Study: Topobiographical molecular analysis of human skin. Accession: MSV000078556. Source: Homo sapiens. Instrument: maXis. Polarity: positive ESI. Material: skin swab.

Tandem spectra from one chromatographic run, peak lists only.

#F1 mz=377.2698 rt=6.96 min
# m/z (Th)|RA
111.110|4.13
120.082|4.93
121.082|6.99
129.052|3.66
131.088|4.77
137.129|3.66
145.047|3.66
152.057|4.29
166.088|8.26
168.056|3.66
191.178|3.97
209.124|4.45
251.049|9.06
255.129|6.52
279.158|3.81
293.907|3.66
294.102|4.45
294.211|4.13
357.287|5.88
374.303|4.29
375.292|12.88
377.265|100.00

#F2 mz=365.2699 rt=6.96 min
# m/z (Th)|RA
93.044|5.06
142.997|8.65
146.076|4.85
165.078|6.96
213.110|4.85
243.083|5.70
243.104|6.12
251.048|23.63
252.045|6.75
285.138|24.89
301.143|6.75
303.145|10.55
304.165|5.48
319.152|7.17
321.156|17.72
322.155|5.06
323.146|5.70
339.169|10.34
344.171|5.06
345.162|4.85
363.277|10.97
365.266|100.00

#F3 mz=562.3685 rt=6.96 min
# m/z (Th)|RA
177.090|8.44
259.136|10.71
269.199|8.76
283.175|17.53
287.200|13.31
306.214|12.99
329.209|25.32
345.186|10.06
386.235|11.04
465.378|93.16
466.384|28.91
482.404|100.00
483.410|29.54
484.409|10.06
487.359|23.38
527.341|8.76
538.429|10.71
540.418|14.28
559.376|24.02
560.307|10.71
560.367|21.11
560.444|11.04

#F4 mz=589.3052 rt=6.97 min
# m/z (Th)|RA
142.937|6.42
153.128|2.16
282.126|4.50
303.193|2.28
371.300|2.51
377.272|2.10
380.302|2.28
380.813|2.39
421.288|2.22
469.351|3.15
470.363|2.16
485.345|2.63
509.344|2.28
510.433|4.55
511.444|2.69
528.352|2.33
544.361|3.15
546.356|4.73
551.363|9.69
569.371|5.95
587.413|3.74
589.298|100.00

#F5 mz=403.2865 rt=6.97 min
# m/z (Th)|RA
111.018|37.92
151.934|36.19
155.040|36.19
157.015|75.83
157.096|44.83
181.159|37.92
229.214|37.92
232.214|36.19
250.235|37.92
255.233|43.11
266.192|58.61
277.711|43.11
285.174|36.19
291.709|43.11
319.312|41.36
325.276|62.06
345.289|37.92
368.188|44.83
369.207|37.92
400.316|51.72
401.261|87.94
401.310|100.00

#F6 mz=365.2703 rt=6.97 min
# m/z (Th)|RA
111.117|4.75
127.110|5.17
131.002|8.06
134.970|4.54
142.938|4.34
169.001|4.34
172.002|4.54
181.043|4.54
187.025|4.96
189.132|4.54
201.146|4.34
247.250|5.17
251.050|9.71
285.139|6.40
303.140|9.09
304.152|4.54
320.176|4.75
321.157|5.58
330.196|4.96
333.201|4.54
362.174|4.54
365.266|100.00

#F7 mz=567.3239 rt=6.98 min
# m/z (Th)|RA
121.065|4.92
135.107|4.73
162.099|3.97
174.131|4.35
177.120|3.97
197.198|3.97
201.885|4.35
211.092|6.05
212.212|4.35
266.185|4.35
280.122|4.73
293.216|5.86
326.299|5.29
337.099|4.16
487.359|100.00
488.365|24.77
489.359|4.73
490.370|10.39
530.359|4.35
553.443|6.24
565.379|9.27
565.510|4.16

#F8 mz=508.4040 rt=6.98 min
# m/z (Th)|RA
107.084|18.26
109.101|17.37
121.102|10.18
125.096|29.93
133.104|16.47
135.080|12.27
135.115|12.88
143.107|31.45
153.125|10.48
169.119|10.18
203.144|10.18
222.194|10.48
227.162|20.65
255.172|10.48
255.232|100.00
256.238|16.16
271.210|12.88
327.206|10.78
459.299|10.78
493.375|27.54
494.371|10.78
505.348|15.56

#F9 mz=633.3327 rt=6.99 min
# m/z (Th)|RA
107.008|2.43
141.113|4.09
142.939|8.07
178.051|2.63
199.095|4.38
219.128|2.33
265.098|3.79
289.217|3.11
309.131|2.43
315.282|3.89
337.121|2.53
351.195|2.82
379.257|2.33
509.331|2.63
513.373|17.21
514.377|7.01
529.374|2.92
553.427|2.92
554.464|2.53
630.228|6.32
631.401|3.21
633.325|100.00

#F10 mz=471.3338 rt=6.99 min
# m/z (Th)|RA
107.084|7.55
113.956|6.95
119.086|6.34
135.119|6.65
155.072|6.34
173.135|6.95
175.141|6.65
201.050|6.95
201.126|6.34
203.172|7.55
219.131|6.65
238.175|7.86
247.200|6.65
249.141|6.65
277.148|9.06
280.116|6.65
313.216|18.13
341.259|6.65
364.232|7.55
375.203|7.55
469.297|14.81
471.327|100.00

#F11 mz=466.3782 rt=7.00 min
# m/z (Th)|RA
122.073|5.55
133.086|11.11
133.104|6.02
134.094|6.25
139.113|6.02
141.092|5.09
177.113|5.09
183.219|6.71
203.138|5.55
227.236|5.79
231.981|5.09
241.256|6.25
255.231|100.00
256.235|12.04
283.175|7.64
287.157|8.10
299.166|6.71
422.368|5.33
423.460|5.55
449.350|12.73
450.349|7.64
464.339|7.18

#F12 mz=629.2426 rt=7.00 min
# m/z (Th)|RA
95.049|42.31
141.111|75.00
143.924|53.85
149.100|59.62
163.075|46.15
177.111|44.23
198.036|50.00
207.055|69.23
210.125|51.92
221.087|46.15
221.140|46.15
239.088|100.00
284.907|51.92
287.086|44.23
319.212|46.15
459.303|48.08
513.380|84.62
538.421|51.92
553.432|57.69
612.363|63.46
622.963|63.46
627.309|94.27

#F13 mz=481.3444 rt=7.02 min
# m/z (Th)|RA
93.044|4.81
117.006|4.99
122.042|5.55
143.088|5.18
152.030|4.44
220.024|4.62
223.064|9.80
224.067|7.95
225.041|7.95
283.034|4.81
283.174|9.24
284.175|7.21
297.080|18.48
301.060|4.81
325.277|6.29
355.069|8.32
463.338|8.32
464.343|4.81
465.374|19.78
479.293|7.95
479.329|5.18
481.340|100.00

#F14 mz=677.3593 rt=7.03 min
# m/z (Th)|RA
119.071|2.69
135.042|3.16
142.943|2.93
177.166|2.81
181.123|3.16
210.117|2.81
230.144|2.93
277.169|3.04
283.115|3.28
332.135|3.63
333.245|3.40
397.191|3.28
487.339|3.40
553.375|5.04
557.405|18.15
558.411|5.15
576.424|3.16
597.456|5.04
674.453|3.40
675.405|3.86
675.463|12.29
677.351|100.00

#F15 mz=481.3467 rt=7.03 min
# m/z (Th)|RA
94.048|8.01
101.099|8.71
105.067|8.36
121.100|8.01
169.055|7.67
195.126|8.01
203.144|7.67
204.188|7.67
207.033|8.71
209.144|8.36
223.063|18.81
224.059|11.15
225.042|14.28
281.175|9.06
283.168|11.85
297.087|10.80
299.060|10.46
307.173|8.36
413.258|8.01
429.801|8.01
479.351|12.19
481.341|100.00

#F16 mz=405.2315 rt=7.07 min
# m/z (Th)|RA
139.006|6.60
159.111|6.11
185.078|7.82
191.172|4.64
209.150|4.64
229.189|4.89
254.198|4.64
259.154|4.64
269.256|5.87
273.099|4.89
282.249|6.36
325.172|4.89
325.272|100.00
326.273|40.82
327.277|4.89
358.220|6.11
366.820|4.89
371.266|4.89
375.731|5.13
390.334|4.40
391.308|4.16
403.252|4.40

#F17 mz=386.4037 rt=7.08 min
# m/z (Th)|RA
107.071|13.90
110.061|6.95
121.032|8.94
137.132|8.94
174.010|6.62
189.020|7.62
233.194|7.62
237.139|7.29
240.245|6.62
314.209|6.95
324.364|9.27
338.388|7.29
343.227|7.62
365.253|6.62
366.337|6.62
367.338|6.95
368.388|81.10
368.768|10.60
369.395|29.15
384.307|7.62
384.421|10.60
386.399|100.00

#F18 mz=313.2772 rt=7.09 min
# m/z (Th)|RA
95.085|48.94
97.103|42.55
105.033|46.80
113.062|53.20
113.129|42.55
121.019|51.06
125.128|42.55
136.051|42.55
149.024|42.55
149.058|74.47
149.131|53.20
161.101|44.69
171.142|42.55
177.166|57.45
200.171|48.94
203.102|55.34
205.201|89.38
239.244|44.69
257.250|55.34
260.157|44.69
288.999|42.55
311.166|100.00

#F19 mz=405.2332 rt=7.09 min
# m/z (Th)|RA
95.088|6.29
121.102|6.29
133.111|6.62
137.134|7.29
210.097|7.95
221.128|8.28
224.047|6.62
233.188|6.62
249.198|6.95
252.056|8.28
303.203|6.95
315.151|6.95
325.125|8.28
325.272|100.00
325.337|6.29
326.275|15.56
337.103|6.95
355.249|7.95
387.322|7.29
389.301|7.29
403.284|15.89
403.327|6.95

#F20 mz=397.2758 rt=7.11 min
# m/z (Th)|RA
105.076|7.10
107.069|9.56
109.099|7.92
117.069|16.13
131.081|7.38
133.099|12.57
135.113|7.38
141.113|16.39
145.099|9.56
159.116|15.03
161.129|9.01
201.162|9.29
213.167|12.29
227.183|7.38
241.199|9.56
275.274|10.38
303.288|28.42
308.143|9.29
311.239|8.47
377.316|7.65
395.367|57.91
397.271|100.00

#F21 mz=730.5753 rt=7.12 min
# m/z (Th)|RA
102.070|4.41
115.111|7.09
117.090|7.09
133.084|4.88
173.154|28.66
174.156|6.77
175.131|5.67
206.796|4.41
231.196|25.05
232.200|5.36
233.172|8.03
289.233|12.60
405.318|5.36
427.225|4.72
464.336|4.41
540.415|5.20
713.541|22.20
714.557|8.82
715.550|6.14
727.433|4.57
727.490|4.41
730.568|100.00

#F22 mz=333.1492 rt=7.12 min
# m/z (Th)|RA
97.099|6.56
105.030|8.54
109.104|8.54
120.993|5.41
127.097|5.98
135.116|6.84
149.059|35.89
150.065|5.98
179.183|6.84
197.064|5.70
220.216|6.27
239.229|5.41
271.243|6.27
277.211|5.13
297.243|6.27
311.190|14.53
313.272|15.67
331.197|3.99
333.146|100.00

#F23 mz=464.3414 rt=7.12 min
# m/z (Th)|RA
95.083|5.30
109.104|5.07
123.081|5.07
127.052|5.07
131.093|5.30
145.092|4.84
159.124|4.84
184.100|5.53
207.033|5.07
207.174|10.83
234.195|5.30
237.222|5.07
273.218|5.07
277.162|6.22
281.258|5.07
299.056|10.14
336.228|5.30
417.324|5.07
429.297|8.29
447.310|7.37
461.323|6.45
464.336|100.00

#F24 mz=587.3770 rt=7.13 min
# m/z (Th)|RA
141.109|6.47
149.029|6.20
200.078|6.47
236.151|6.74
277.213|100.00
278.076|8.09
278.219|16.98
293.180|11.59
294.204|6.47
310.313|11.59
311.191|11.32
312.195|8.89
329.215|6.47
333.145|39.36
334.147|21.02
337.111|6.47
343.264|6.47
351.157|9.70
568.891|7.01
584.407|7.82
584.478|6.47
585.400|11.05

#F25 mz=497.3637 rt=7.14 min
# m/z (Th)|RA
101.059|3.83
110.073|3.67
121.034|3.67
123.081|3.83
133.084|3.51
136.121|3.83
168.105|3.99
176.154|3.83
177.087|3.67
187.153|3.67
214.127|3.83
285.277|3.67
287.177|3.67
298.183|3.67
301.271|5.90
311.249|3.83
443.355|3.67
451.365|4.15
479.398|4.15
494.344|5.58
495.345|9.41
497.359|100.00

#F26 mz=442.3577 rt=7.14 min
# m/z (Th)|RA
95.086|7.23
124.074|7.23
133.101|11.95
135.093|8.81
135.118|10.06
137.118|6.60
140.109|6.60
145.107|6.92
151.099|6.92
157.106|6.92
187.011|6.60
187.158|7.23
188.128|100.00
189.132|11.95
206.140|17.30
207.138|7.23
245.210|7.23
305.172|6.60
312.280|9.75
347.316|6.92
422.343|8.49
440.312|8.81

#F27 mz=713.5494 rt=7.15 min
# m/z (Th)|RA
115.112|36.25
117.092|13.75
133.086|18.33
135.084|12.08
168.108|11.25
173.154|100.00
177.115|17.50
190.118|10.83
231.199|57.08
232.196|16.25
243.150|10.83
254.157|12.50
265.169|15.83
268.079|10.83
286.184|10.83
289.238|21.67
292.226|12.08
320.179|10.42
355.789|10.83
359.216|10.42
371.787|10.42
713.543|42.50

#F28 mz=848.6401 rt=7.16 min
# m/z (Th)|RA
127.113|3.38
133.081|4.32
161.060|11.88
177.119|5.40
188.018|3.10
230.156|3.24
253.178|3.38
285.296|5.13
355.238|3.64
357.182|3.10
382.279|3.24
419.228|3.24
472.144|3.51
603.721|3.51
743.536|3.24
807.992|6.75
831.589|12.68
831.603|5.94
832.610|4.18
845.512|4.59
846.548|4.59
848.632|100.00

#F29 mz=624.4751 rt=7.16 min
# m/z (Th)|RA
124.079|7.95
133.083|16.82
133.101|14.06
174.159|8.26
281.249|27.51
293.181|9.78
299.199|10.40
313.177|100.00
314.176|25.07
319.955|8.56
331.214|9.78
333.143|11.93
333.293|9.48
337.107|9.17
395.365|9.48
438.354|9.78
441.051|9.17
495.123|9.48
583.379|10.71
607.436|19.57
608.442|10.09
621.388|11.93

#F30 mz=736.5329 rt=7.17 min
# m/z (Th)|RA
133.089|8.14
146.119|7.81
147.091|8.47
168.110|8.14
190.129|9.44
198.095|8.79
253.179|7.81
311.292|9.44
313.214|12.37
353.277|8.47
403.288|11.40
404.287|9.44
407.268|8.47
409.296|9.77
423.124|8.14
448.266|7.81
732.574|10.10
733.459|11.72
733.556|15.96
734.484|8.79
734.962|8.14
736.526|100.00
